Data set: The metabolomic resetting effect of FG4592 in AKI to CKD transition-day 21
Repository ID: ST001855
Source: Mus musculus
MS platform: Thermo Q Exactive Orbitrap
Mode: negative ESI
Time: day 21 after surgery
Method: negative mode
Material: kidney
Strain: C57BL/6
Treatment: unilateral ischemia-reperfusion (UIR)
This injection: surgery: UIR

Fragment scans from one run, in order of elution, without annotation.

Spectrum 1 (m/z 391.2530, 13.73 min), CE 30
strong (>30%): 246.3047 310.0243 85.8736 281.1712

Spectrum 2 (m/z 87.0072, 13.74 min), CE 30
strong (>30%): 87.0072
medium (5-30%): 59.0126
weak (<5%): 70.9017 67.9562

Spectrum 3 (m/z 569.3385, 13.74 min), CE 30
strong (>30%): 283.2649 284.2682
medium (5-30%): 391.2351 224.0691 508.3418 509.3462
weak (<5%): 392.2374 242.0797 285.2711

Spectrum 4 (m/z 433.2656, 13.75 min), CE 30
strong (>30%): 433.2640
weak (<5%): 255.0184 375.1848 152.9949 269.0337

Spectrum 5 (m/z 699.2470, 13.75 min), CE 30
strong (>30%): 196.8943 503.1886 520.1913 179.8913 116.9271 78.9575 180.8994 283.2649 152.9947 236.9265 115.9194 324.9419
medium (5-30%): 388.9704 224.9494 235.9189 99.9242 242.9603 259.0229 221.9023 206.9156 341.9470 505.1682 306.9328 521.1936 260.9706 323.9344 519.1860 663.2297 181.9082 150.9788 439.2168 96.9679 699.2464 193.9058 561.1929 463.1569

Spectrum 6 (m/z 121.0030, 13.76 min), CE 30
strong (>30%): 65.9970 94.0284 121.0033
weak (<5%): 93.0329 66.0331 67.0003 61.9865

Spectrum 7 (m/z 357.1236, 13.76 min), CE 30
strong (>30%): 179.0194
medium (5-30%): 197.0299
weak (<5%): 180.0197 92.6725

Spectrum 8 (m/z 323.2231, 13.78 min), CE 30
strong (>30%): 305.2130
medium (5-30%): 323.2232 306.2166
weak (<5%): 261.2231 191.0555

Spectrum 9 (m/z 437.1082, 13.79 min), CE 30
strong (>30%): 269.0348 152.9948
medium (5-30%): 61.9866 255.2334 78.9572 196.0376 94.9788 367.8830 248.3096 303.0009
weak (<5%): 53.9770

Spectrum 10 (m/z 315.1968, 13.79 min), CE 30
strong (>30%): 271.2075
medium (5-30%): 154.9463 315.1959 203.1438 272.2112
weak (<5%): 188.1204 158.0727 59.0123 271.1771 95.0488 256.7119

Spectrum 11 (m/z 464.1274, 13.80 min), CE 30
strong (>30%): 61.9868

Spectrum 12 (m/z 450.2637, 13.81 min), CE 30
strong (>30%): 253.2177 271.0324
medium (5-30%): 196.0375 269.0345 270.0352 272.0331 254.2214
weak (<5%): 140.0106 78.9574 289.0420 273.0315

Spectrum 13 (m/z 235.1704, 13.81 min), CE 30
strong (>30%): 235.1704
weak (<5%): 199.8515 125.0152 216.9123 217.1578 164.8989 96.9577 71.9749 58.0282

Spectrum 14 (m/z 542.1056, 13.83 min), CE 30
strong (>30%): 61.9868
medium (5-30%): 256.2365 276.8793
weak (<5%): 255.2335 390.9655 275.8817 274.8811

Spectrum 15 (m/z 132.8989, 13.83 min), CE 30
strong (>30%): 132.8990 115.9194
medium (5-30%): 90.0082
weak (<5%): 107.0349 116.9194 115.0026 99.9241

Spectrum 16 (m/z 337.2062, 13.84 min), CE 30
strong (>30%): 337.2063
medium (5-30%): 96.9587
weak (<5%): 139.9661 151.8211 58.9436

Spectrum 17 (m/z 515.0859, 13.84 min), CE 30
strong (>30%): 347.0119
medium (5-30%): 112.9843 461.0992 383.1215 348.0125 68.9943 469.2128
weak (<5%): 365.0219 462.1019

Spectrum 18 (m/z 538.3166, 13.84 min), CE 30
strong (>30%): 253.2176 433.2639 274.8818 434.2662 388.9687
medium (5-30%): 435.2645 254.2207
weak (<5%): 478.2921

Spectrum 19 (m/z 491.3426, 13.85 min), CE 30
strong (>30%): 433.2642
medium (5-30%): 434.2659

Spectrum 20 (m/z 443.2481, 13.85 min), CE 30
strong (>30%): 359.1545 427.2172
medium (5-30%): 360.1565 428.2168

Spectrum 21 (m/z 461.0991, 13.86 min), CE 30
strong (>30%): 461.0991 329.0011 347.0120
medium (5-30%): 443.0907 310.9894 449.0631
weak (<5%): 330.0019 348.0134 431.0523 59.0121 298.9540 369.2293 444.0914 61.9866 396.8511

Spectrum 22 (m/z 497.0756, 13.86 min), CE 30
strong (>30%): 438.2643 461.0974
medium (5-30%): 437.2624 439.2700 61.9866 281.7283 274.8821 96.9583
weak (<5%): 105.9109

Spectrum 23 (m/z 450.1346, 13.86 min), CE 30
strong (>30%): 271.0320 253.2174 269.0345
medium (5-30%): 270.0351 272.0328 289.0425 196.0376
weak (<5%): 273.0306 253.0215 254.2210 288.0450 403.1303 287.0444

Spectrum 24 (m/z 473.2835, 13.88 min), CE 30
strong (>30%): 473.2836
weak (<5%): 473.1419 473.4237 473.3953

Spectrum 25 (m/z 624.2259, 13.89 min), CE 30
strong (>30%): 196.8944 152.9948
medium (5-30%): 78.9575 141.9588 179.8918 235.9187 503.1895 520.1914 283.2654 180.8994 115.9193 197.8954 309.2818 236.9268 150.9796 192.0069 544.2199 277.9550 116.9272
weak (<5%): 181.9075 463.1578 178.8835 578.1821 114.9481 218.9152

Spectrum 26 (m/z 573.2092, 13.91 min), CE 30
strong (>30%): 573.2096
medium (5-30%): 368.0493 305.0863
weak (<5%): 471.2690 61.9866 394.2366 392.2395 393.2366 555.2005 369.0510 78.9576 152.9949 549.6662 249.8811

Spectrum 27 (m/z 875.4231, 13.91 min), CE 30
strong (>30%): 473.2838
medium (5-30%): 474.2872
weak (<5%): 116.9272 255.2336

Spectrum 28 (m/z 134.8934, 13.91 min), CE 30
strong (>30%): 134.8934
weak (<5%): 92.0240 99.9242

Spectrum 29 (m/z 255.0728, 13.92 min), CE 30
strong (>30%): 211.2063 59.0121 186.1901 116.0883

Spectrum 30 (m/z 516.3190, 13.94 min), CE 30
strong (>30%): 112.9843 383.1214 384.1241 385.1202 347.0126
medium (5-30%): 71.0123 466.3311 469.2147 101.0228 243.9290 251.0236 77.9965

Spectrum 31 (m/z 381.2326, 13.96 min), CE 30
strong (>30%): 381.2325
medium (5-30%): 96.9585
weak (<5%): 334.2306

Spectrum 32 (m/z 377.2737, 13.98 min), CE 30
strong (>30%): 92.6732
medium (5-30%): 302.3278 69.7313 68.8748 57.6596 139.7275 232.5760 68.9109 116.0988 124.2070 53.1009 64.2901

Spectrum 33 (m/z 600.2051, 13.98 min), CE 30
strong (>30%): 152.9948 78.9575 196.8941
medium (5-30%): 179.8914 141.9590 303.2335 283.2657 235.9186 115.9191 116.9273 205.9316 279.9699 180.8999 241.0129 277.9549 222.9356 236.9249 171.0059
weak (<5%): 140.0109 114.9478 315.0503 150.9793 192.0069 196.0383 61.9867 284.2680 204.9241 259.9422 483.1281 205.9082 540.1606 523.1595 96.9681

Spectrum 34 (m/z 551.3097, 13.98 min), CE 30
strong (>30%): 551.3096
medium (5-30%): 152.9947 493.2312 255.2336 78.9572
weak (<5%): 494.2336 490.3315 491.3361 511.2412 153.9987 171.0044 280.1297 140.8618 73.9912

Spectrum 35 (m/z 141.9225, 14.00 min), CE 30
strong (>30%): 99.9244
medium (5-30%): 109.9326 141.9226 100.9245

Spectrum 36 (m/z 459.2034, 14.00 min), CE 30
strong (>30%): 124.0062 148.0414 174.1869 205.8146 87.0547 138.0462 86.0493

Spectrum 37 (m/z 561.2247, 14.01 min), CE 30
strong (>30%): 383.1213
medium (5-30%): 384.1211 333.2809
weak (<5%): 251.0238 281.2500 277.2180 383.1720 353.0729 61.9867

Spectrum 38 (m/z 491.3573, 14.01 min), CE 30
strong (>30%): 433.2642
medium (5-30%): 434.2660

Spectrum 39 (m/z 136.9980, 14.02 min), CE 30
strong (>30%): 109.0030 93.0331
medium (5-30%): 65.9971 99.9243 93.0440 94.0282

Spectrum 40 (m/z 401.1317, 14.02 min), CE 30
strong (>30%): 269.0346
medium (5-30%): 270.0352 251.0235
weak (<5%): 287.0452
